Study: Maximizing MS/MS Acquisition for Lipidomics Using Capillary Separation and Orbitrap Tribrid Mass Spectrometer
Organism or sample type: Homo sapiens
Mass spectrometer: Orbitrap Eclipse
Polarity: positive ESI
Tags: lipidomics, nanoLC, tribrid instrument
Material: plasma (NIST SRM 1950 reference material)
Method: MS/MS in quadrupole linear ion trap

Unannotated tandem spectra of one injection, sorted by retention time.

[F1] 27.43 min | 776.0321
86.1080:5.08|184.0970:100.00|185.0341:16.78|314.3690:8.80|315.3450:34.13|316.3110:35.62|385.3550:6.76

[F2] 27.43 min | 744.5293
81.9130:7.65|82.9310:3.36|83.9560:2.65|87.9290:7.18|95.9460:9.77|97.0130:3.38|97.9810:4.26|126.1420:4.85|183.9250:100.00|263.3181:8.50|306.3640:5.88|337.4160:4.51|445.4570:2.75|480.4970:8.25|504.4970:13.89|603.4351:89.89|603.8880:95.61

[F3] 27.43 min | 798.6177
86.0770:6.13|146.9931:2.92|184.1310:100.00|185.0381:18.93|186.0450:10.69|187.0520:2.26|615.6520:4.99|657.6370:2.84|739.6041:3.59|755.5441:3.37

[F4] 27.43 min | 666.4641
184.1410:48.63|366.3581:3.66|386.3340:4.34|439.2411:2.35|440.1581:6.37|441.2690:23.11|442.2560:15.09|495.2821:6.21|496.1981:27.25|496.5750:4.54|497.2960:92.82|498.2910:96.29|498.9570:4.56|542.1740:3.20|542.5231:19.80|548.9690:2.46|552.3870:12.54|553.3350:68.07|554.3640:100.00|609.4110:26.78|609.9940:4.29|610.4880:62.40

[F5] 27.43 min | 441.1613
56.9680:12.35|70.9981:4.55|95.0830:10.09|97.0670:4.93|98.8901:100.00|110.9870:8.83|121.0931:8.94|135.1280:5.66|159.0060:23.15|181.0201:13.84|199.0780:4.91|315.1820:6.83|327.0921:4.50|328.0770:23.64|329.1320:32.80|341.3780:6.47|352.1520:39.23|381.3730:18.32|384.1660:12.58|384.7250:6.35|385.1680:41.68|385.8120:4.36

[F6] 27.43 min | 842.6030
80.9800:3.14|95.0201:5.68|97.0671:7.89|109.1091:2.09|111.1430:2.52|125.0770:7.27|146.9910:33.62|184.0961:71.14|185.1810:2.16|264.2860:13.18|264.7570:2.62|268.1181:3.00|269.0860:2.18|307.2790:2.72|504.1900:2.31|532.0070:2.03|639.6890:15.64|661.5681:52.39|685.3320:2.29|784.5870:2.60|785.6000:100.00|786.5350:2.36

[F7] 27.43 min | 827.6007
71.0870:2.26|86.0500:8.51|125.0130:3.25|146.9150:10.72|184.0650:100.00|185.0160:17.26|186.0200:13.32|504.1980:2.54|623.5261:9.10|645.5790:42.38|769.4750:12.66

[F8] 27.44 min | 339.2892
54.9660:41.99|56.9781:74.72|67.0330:33.36|68.9401:80.93|71.0101:38.85|81.1001:40.51|83.0981:100.00|85.0110:28.08|93.0850:17.88|95.1070:66.54|97.0850:82.76|107.1311:27.06|109.0900:43.18|111.0670:37.03|121.0480:34.14|123.1380:27.10|125.0650:20.41|135.0710:36.33|149.0261:16.62|283.1420:34.08|304.3040:31.91|322.3800:33.25

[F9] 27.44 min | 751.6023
80.9940:10.07|86.0121:6.01|88.0680:16.20|91.0240:5.91|95.0880:10.00|107.0200:6.43|129.0490:7.87|146.9920:10.53|183.9810:100.00|185.1260:8.34|186.1130:7.37|360.1171:5.85|361.2380:11.51|362.2921:23.47|364.3650:7.01|387.3490:9.92|388.3151:12.67|390.2870:7.90|391.3160:6.60|568.4990:12.85|627.5370:13.23|692.4360:14.38

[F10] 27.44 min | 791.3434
86.1051:2.51|184.0721:32.06|314.3790:52.34|315.3170:100.00|651.6550:2.63|733.5490:3.39|775.3800:31.32

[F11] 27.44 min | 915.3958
80.9860:15.33|86.0841:13.37|88.0470:20.19|95.0741:18.48|96.9980:19.03|109.1101:14.07|135.1420:13.18|142.0401:100.00|184.0600:17.35|220.0911:18.82|268.1350:10.71|289.0790:8.41|307.3130:16.59|308.3380:14.54|361.0230:7.07|362.1160:12.07|506.3040:12.65|506.6700:7.75|527.2150:16.88|528.3121:24.15|562.3961:13.26|612.6040:11.99

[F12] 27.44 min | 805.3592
79.0251:2.57|142.1121:2.74|146.9660:23.46|184.1110:62.99|185.0720:12.24|267.2220:2.90|313.2220:2.64|314.2050:2.69|495.3660:7.70|496.2480:9.84|551.3760:8.70|552.3440:21.90|599.6160:3.08|600.5490:8.77|607.4830:6.21|608.2730:7.50|608.6400:10.83|621.5260:8.34|622.5650:100.00|664.4160:11.26|745.5630:3.67|746.5161:38.99

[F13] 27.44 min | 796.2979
146.9660:2.99|184.0690:100.00|185.0540:19.56|186.0511:11.26|592.6351:2.29|614.5900:5.15|738.5421:2.80

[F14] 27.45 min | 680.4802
146.8730:5.88|184.0071:5.60|264.2801:27.93|265.2381:4.31|282.2820:3.74|423.4011:3.84|440.2171:7.67|495.2320:11.91|496.3290:29.81|497.2241:46.29|497.6841:5.73|524.4310:3.94|551.1421:3.67|552.4100:26.81|553.3231:89.65|608.4730:18.29|609.4110:100.00|610.1810:4.15|664.4481:4.21|664.8400:4.06|665.3970:47.83|665.8370:7.31

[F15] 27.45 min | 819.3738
86.1230:12.04|125.0150:3.25|146.9110:12.03|184.0750:100.00|185.1040:14.59|614.5651:2.05|635.5930:4.48|636.6220:39.45|637.2500:2.07|759.5890:3.96|760.5500:45.09

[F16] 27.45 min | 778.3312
79.0471:9.12|81.0711:10.26|91.0130:8.75|93.0800:10.62|95.0521:9.65|107.0770:6.72|119.0750:6.54|121.1220:8.46|145.1210:5.67|184.0930:76.42|185.0820:22.23|186.0961:14.71|295.3410:10.89|385.3300:47.85|386.3020:100.00|387.3271:63.87|389.2960:15.47|392.3180:20.73|393.3390:30.15|394.3640:16.71|637.6390:9.06|761.3730:8.95

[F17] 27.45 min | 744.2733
183.9471:79.79|263.3120:3.06|480.4271:5.43|504.4910:8.68|603.6360:100.00

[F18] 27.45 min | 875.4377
86.1190:15.12|102.0771:13.49|103.0960:7.18|104.1250:7.56|146.8880:9.62|166.9780:4.90|184.1850:100.00|184.7931:6.60|286.1601:8.87|324.9140:4.32|370.1081:5.14|478.7800:4.46|504.4521:6.70|566.2430:13.26|595.3801:5.77|595.9300:4.55|599.5530:6.20|625.2650:4.53|625.5880:9.44|693.5981:20.62|749.5730:4.64|808.6920:5.68

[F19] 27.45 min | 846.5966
73.9311:9.75|125.0241:2.71|146.9821:4.39|184.0780:100.00|184.9720:12.22|286.2130:2.73|287.1140:5.27|462.4040:2.24|664.5781:21.78|788.6071:6.67

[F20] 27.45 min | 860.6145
81.1020:2.38|86.0780:20.26|87.0981:7.51|95.1110:2.17|146.8951:34.96|184.0070:44.85|267.9590:4.71|283.8320:4.17|545.2750:3.03|655.4861:10.50|655.8381:4.82|676.4750:4.87|677.5330:100.00|801.5830:31.13|802.2330:2.15|802.5690:2.84

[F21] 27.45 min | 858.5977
86.0721:12.00|87.0051:2.71|146.9630:14.58|184.0990:25.95|267.9460:2.06|284.0330:2.26|653.6420:9.75|674.5491:3.09|675.6221:100.00|799.5930:30.05

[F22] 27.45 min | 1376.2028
383.6610:51.81|412.0041:20.63|413.0300:24.95|426.9250:24.29|427.7721:61.67|454.7190:46.80|466.6740:24.19|469.7320:76.56|496.8670:94.63|503.5940:31.49|511.8260:100.00|526.1140:21.98|536.8680:28.03|538.8790:92.63|578.4191:21.64|588.8370:27.10|619.9700:48.02|620.7800:41.48|632.2740:20.47|675.7740:44.90|1024.8580:21.02|1039.1290:39.82

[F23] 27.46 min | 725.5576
81.0720:3.99|84.9800:3.21|86.0860:8.38|95.0430:3.68|119.0910:2.91|120.9160:2.69|133.1350:2.62|146.9790:6.89|160.9981:2.51|184.0521:11.53|266.3181:2.48|361.2240:11.38|362.3231:14.14|364.2880:6.56|365.2850:8.80|444.3780:2.33|502.4910:2.99|542.5441:100.00|543.0990:2.69|584.5571:3.03|601.4420:4.09|666.5770:65.38

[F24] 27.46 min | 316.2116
54.9141:26.20|56.9880:29.47|68.9380:15.10|70.9880:25.93|81.0860:32.35|82.9910:17.66|90.9710:24.02|92.0910:19.59|96.9891:21.23|102.1190:47.12|121.0600:22.72|122.0660:36.60|123.1381:26.29|139.1221:46.09|148.9211:13.94|176.0600:20.69|202.9110:12.45|203.2230:25.59|204.0740:68.80|216.0270:100.00|227.1300:24.22|257.2120:13.46

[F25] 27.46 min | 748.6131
86.0861:3.68|184.0500:100.00|185.0791:23.02|186.0511:15.36|187.0331:2.50

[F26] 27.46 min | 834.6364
86.1181:11.65|125.0240:2.29|146.9711:12.23|184.0571:100.00|314.3151:2.51|629.7080:8.51|651.5900:42.53|775.6060:16.22

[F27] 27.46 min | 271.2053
54.9020:44.30|56.9971:44.34|57.9530:14.90|70.9470:23.53|81.0200:18.92|83.0800:17.58|84.9761:20.99|88.1190:48.41|95.0691:31.15|109.1210:30.77|123.0410:15.29|130.0230:25.94|135.1001:16.22|142.1090:100.00|147.0490:32.27|159.1080:19.72|187.1530:13.47|189.1030:17.42|197.1870:13.47|201.2060:18.90|215.0451:21.29|229.0830:27.32

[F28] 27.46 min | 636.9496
69.0001:21.39|93.0430:15.61|95.0470:21.96|97.0780:16.65|307.3620:22.50|356.8310:24.94|358.7890:17.83|384.8501:18.12|400.6690:25.78|412.6780:24.17|427.8420:19.21|442.9460:23.94|443.7510:15.27|454.7401:17.79|469.7841:16.96|470.7570:24.73|471.1281:17.61|485.7260:18.15|512.9190:29.88|525.2310:21.55|538.8970:19.21|581.2540:100.00

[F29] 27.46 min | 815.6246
86.1040:5.04|184.0670:100.00|185.0661:33.67|186.0641:21.96|186.9940:3.57

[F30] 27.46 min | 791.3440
86.0611:10.11|146.9740:6.01|184.1010:100.00|185.0510:13.54|314.3330:16.16|315.9471:2.21|316.3741:63.28|610.5100:7.97|652.5530:11.44|734.5941:11.83|776.3760:28.76
